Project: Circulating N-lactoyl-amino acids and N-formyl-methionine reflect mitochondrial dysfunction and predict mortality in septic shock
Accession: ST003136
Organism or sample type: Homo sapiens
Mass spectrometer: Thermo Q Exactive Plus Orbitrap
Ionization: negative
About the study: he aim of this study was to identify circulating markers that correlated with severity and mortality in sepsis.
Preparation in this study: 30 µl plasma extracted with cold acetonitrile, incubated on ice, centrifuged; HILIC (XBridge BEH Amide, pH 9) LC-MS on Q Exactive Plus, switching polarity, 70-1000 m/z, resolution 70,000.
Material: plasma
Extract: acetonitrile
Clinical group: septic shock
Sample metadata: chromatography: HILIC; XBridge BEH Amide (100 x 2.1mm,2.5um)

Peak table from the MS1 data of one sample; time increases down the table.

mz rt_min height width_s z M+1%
290.644 3.76 1.9e5 6 - -
112.040 3.76 1.9e5 13 - -
227.202 3.76 1.2e5 17 - -
110.036 3.76 8.8e4 15 - -
157.051 3.76 7.6e4 12 - -
140.035 3.76 7.4e4 10 - -
85.005 3.78 1.2e6 47 - -
128.047 3.78 9.1e5 7 - -
101.027 3.78 8.5e5 6 - -
266.104 3.78 8.0e5 5 - -
305.055 3.78 5.0e5 7 - -
271.626 3.78 3.8e5 5 - -
269.051 3.78 2.5e5 11 - -
479.229 3.78 2.5e5 7 - -
158.046 3.78 2.5e5 5 - -
164.023 3.78 2.4e5 7 - -
287.123 3.78 2.1e5 6 - -
209.068 3.78 2.0e5 15 - -
150.056 3.78 2.0e5 12 - -
359.135 3.78 1.8e5 12 - -
307.052 3.78 1.5e5 8 - -
95.025 3.78 1.4e5 23 - -
171.103 3.78 1.3e5 26 - -
236.103 3.80 9.3e5 6 - -
207.014 3.80 8.9e5 7 - -
100.004 3.80 7.8e5 6 - -
345.155 3.80 5.6e5 7 - -
230.023 3.80 4.9e5 7 - -
337.058 3.80 4.8e5 5 - -
163.007 3.80 4.5e5 6 - -
386.060 3.80 3.1e5 11 - -
226.023 3.80 3.1e5 5 - -
149.097 3.80 3.1e5 4 - -
249.061 3.80 2.9e5 17 - -
235.106 3.80 2.6e5 6 - -
206.017 3.80 2.4e5 5 - -
168.041 3.80 2.1e5 7 - -
336.062 3.80 1.8e5 5 - -
293.105 3.80 1.7e5 6 - -
590.301 3.80 1.7e5 5 - -
115.004 3.80 1.5e5 14 - -
284.991 3.80 1.5e5 7 - -
248.064 3.80 1.3e5 10 - -
320.102 3.80 1.2e5 7 - -
227.028 3.80 1.2e5 5 - -
157.027 3.82 1.1e6 10 - -
137.024 3.82 1.0e6 6 - -
412.039 3.82 7.8e5 5 - -
355.068 3.82 6.7e5 7 - -
597.365 3.82 5.8e5 6 1 33
208.935 3.82 5.5e5 7 - -
113.024 3.82 5.3e5 15 - -
147.047 3.82 5.0e5 10 - -
448.016 3.82 5.0e5 5 - -
259.013 3.82 4.9e5 7 - -
250.098 3.82 4.7e5 6 - -
391.209 3.82 4.5e5 8 - -
354.072 3.82 3.6e5 7 - -
273.092 3.82 3.4e5 7 - -
136.040 3.82 3.1e5 6 - -
204.088 3.82 3.1e5 4 - -
162.023 3.82 3.0e5 14 - -
227.021 3.82 2.5e5 6 - -
303.002 3.82 2.3e5 9 - -
348.050 3.82 2.3e5 9 - -
210.932 3.82 2.2e5 10 - -
267.045 3.82 2.0e5 11 - -
96.960 3.82 2.0e5 6 - -
450.012 3.82 1.9e5 5 - -
139.038 3.82 1.7e5 11 - -
202.072 3.82 1.7e5 9 - -
146.051 3.82 1.2e5 8 - -
277.145 3.82 1.2e5 6 - -
101.061 3.84 1.1e6 34 - -
96.922 3.84 1.0e6 11 - -
539.250 3.84 6.3e5 5 - -
162.842 3.84 6.2e5 9 - -
190.018 3.84 2.9e5 7 - -
242.044 3.84 2.9e5 8 - -
250.987 3.84 2.7e5 5 - -
229.119 3.84 2.6e5 7 - -
166.835 3.84 2.2e5 9 - -
158.021 3.84 2.1e5 11 - -
227.104 3.84 2.0e5 5 - -
343.995 3.84 1.6e5 8 - -
164.056 3.84 1.4e5 7 - -
197.012 3.84 1.2e5 8 - -
170.039 3.84 1.1e5 5 - -
168.832 3.84 1.1e5 6 - -
126.017 3.84 1.0e5 19 - -
96.009 3.84 1.0e5 19 - -
177.040 3.84 7.6e4 11 - -
427.185 3.84 6.5e4 5 - -
193.035 3.86 1.1e6 5 - -
319.998 3.86 1.1e6 6 - -
164.840 3.86 6.0e5 8 - -
272.105 3.86 5.8e5 5 - -
175.025 3.86 5.4e5 15 - -
315.042 3.86 4.0e5 11 - -
321.995 3.86 3.6e5 6 - -
